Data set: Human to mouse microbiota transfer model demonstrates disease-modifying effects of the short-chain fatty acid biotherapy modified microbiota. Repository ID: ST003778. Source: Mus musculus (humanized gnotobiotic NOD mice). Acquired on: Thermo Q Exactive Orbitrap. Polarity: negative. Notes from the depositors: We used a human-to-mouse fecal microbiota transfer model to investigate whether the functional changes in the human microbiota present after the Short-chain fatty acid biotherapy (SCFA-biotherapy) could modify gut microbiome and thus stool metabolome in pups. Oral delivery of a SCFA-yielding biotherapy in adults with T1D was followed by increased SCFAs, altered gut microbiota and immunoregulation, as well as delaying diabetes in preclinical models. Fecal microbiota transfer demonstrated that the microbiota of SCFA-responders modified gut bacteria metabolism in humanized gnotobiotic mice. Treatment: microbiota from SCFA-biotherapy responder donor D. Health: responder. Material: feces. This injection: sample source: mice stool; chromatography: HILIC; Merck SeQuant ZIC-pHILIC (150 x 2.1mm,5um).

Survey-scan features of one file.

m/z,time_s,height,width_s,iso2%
137.9865,804,6.8e5,13,-
809.2561,804,6.1e5,17,-
115.0036,804,3.9e5,20,-
426.1266,804,3.1e5,22,-
308.0992,805,2.4e6,23,-
257.1142,805,2.3e6,34,-
245.0776,805,1.4e6,26,-
279.0961,805,5.3e5,20,-
207.0297,806,2.0e6,17,-
327.1170,806,5.7e5,26,-
224.0563,806,1.8e6,50,-
359.0753,806,2.9e5,28,-
364.0490,807,1.3e6,22,-
441.2583,807,1.3e6,48,-
334.0773,807,4.2e5,36,-
236.0570,807,3.8e5,21,-
309.1025,807,3.2e5,26,-
94.9805,808,2.0e6,16,-
366.0456,808,7.6e5,24,-
224.0200,808,5.9e5,26,-
260.0538,808,3.1e5,14,-
238.0721,809,2.7e6,14,-
194.0822,809,5.3e5,15,-
321.1681,809,5.0e5,22,-
396.1388,809,3.3e5,48,-
263.1125,810,3.1e5,17,-
159.0661,811,4.9e5,41,-
345.1416,811,4.5e5,41,-
408.1407,811,4.4e5,20,-
175.0723,811,3.8e5,23,-
94.0296,811,3.4e5,43,-
241.1305,812,1.5e6,17,-
167.0130,812,5.3e5,30,-
269.0660,812,4.8e5,32,-
713.4724,812,4.4e5,76,-
235.0459,812,4.4e5,25,-
234.0440,812,3.2e5,28,-
271.1298,813,1.3e6,16,-
163.0247,813,1.0e6,17,-
239.0768,813,7.8e5,29,-
